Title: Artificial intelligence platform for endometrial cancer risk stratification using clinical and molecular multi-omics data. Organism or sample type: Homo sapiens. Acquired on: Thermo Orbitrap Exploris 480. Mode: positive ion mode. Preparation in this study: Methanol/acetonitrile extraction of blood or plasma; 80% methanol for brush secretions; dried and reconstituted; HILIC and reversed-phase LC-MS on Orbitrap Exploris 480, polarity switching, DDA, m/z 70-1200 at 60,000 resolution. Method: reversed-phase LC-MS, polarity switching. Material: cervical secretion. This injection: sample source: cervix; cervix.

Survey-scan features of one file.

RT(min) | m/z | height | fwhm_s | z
7.53 | 105.070 | 4.5e5 | 7 | -
7.53 | 79.054 | 4.1e5 | 3 | -
7.53 | 133.101 | 3.7e5 | 4 | -
7.54 | 307.227 | 1.5e6 | 4 | -
7.54 | 259.206 | 1.4e6 | 5 | -
7.54 | 350.209 | 7.9e5 | 7 | -
7.55 | 312.254 | 4.3e6 | 9 | -
7.55 | 243.211 | 2.7e6 | 4 | -
7.55 | 370.307 | 2.3e6 | 9 | -
7.55 | 276.232 | 1.5e6 | 6 | -
7.55 | 332.219 | 8.3e5 | 3 | -
7.55 | 275.201 | 6.5e5 | 3 | -
7.56 | 170.118 | 1.3e6 | 3 | -
7.56 | 186.185 | 8.1e5 | 3 | -
7.56 | 105.110 | 4.6e5 | 5 | -
7.56 | 362.900 | 4.2e5 | 9 | -
7.56 | 143.154 | 3.9e5 | 3 | -
7.57 | 332.316 | 3.4e6 | 4 | 1
7.57 | 549.388 | 1.3e6 | 6 | -
7.57 | 302.269 | 7.9e5 | 5 | -
7.57 | 242.284 | 7.1e5 | 3 | -
7.57 | 509.395 | 7.0e5 | 5 | -
7.57 | 98.097 | 3.9e5 | 9 | -
7.58 | 323.159 | 2.8e6 | 4 | -
7.58 | 455.254 | 1.8e6 | 3 | -
7.58 | 397.201 | 1.6e6 | 3 | -
7.58 | 307.238 | 1.2e6 | 4 | -
7.58 | 223.064 | 1.2e6 | 3 | -
7.58 | 329.220 | 9.8e5 | 3 | -
7.58 | 354.312 | 7.6e5 | 5 | -
7.58 | 304.287 | 4.8e5 | 7 | -
7.58 | 541.432 | 4.8e5 | 6 | -
7.58 | 198.185 | 4.1e5 | 4 | -
7.59 | 413.196 | 1.5e6 | 3 | -
7.59 | 118.128 | 4.9e5 | 6 | -
7.59 | 279.123 | 4.7e5 | 4 | -
7.59 | 163.148 | 3.6e5 | 5 | -
7.61 | 172.133 | 7.0e5 | 4 | -
7.62 | 173.078 | 6.1e5 | 17 | -
7.62 | 132.132 | 4.0e5 | 5 | -
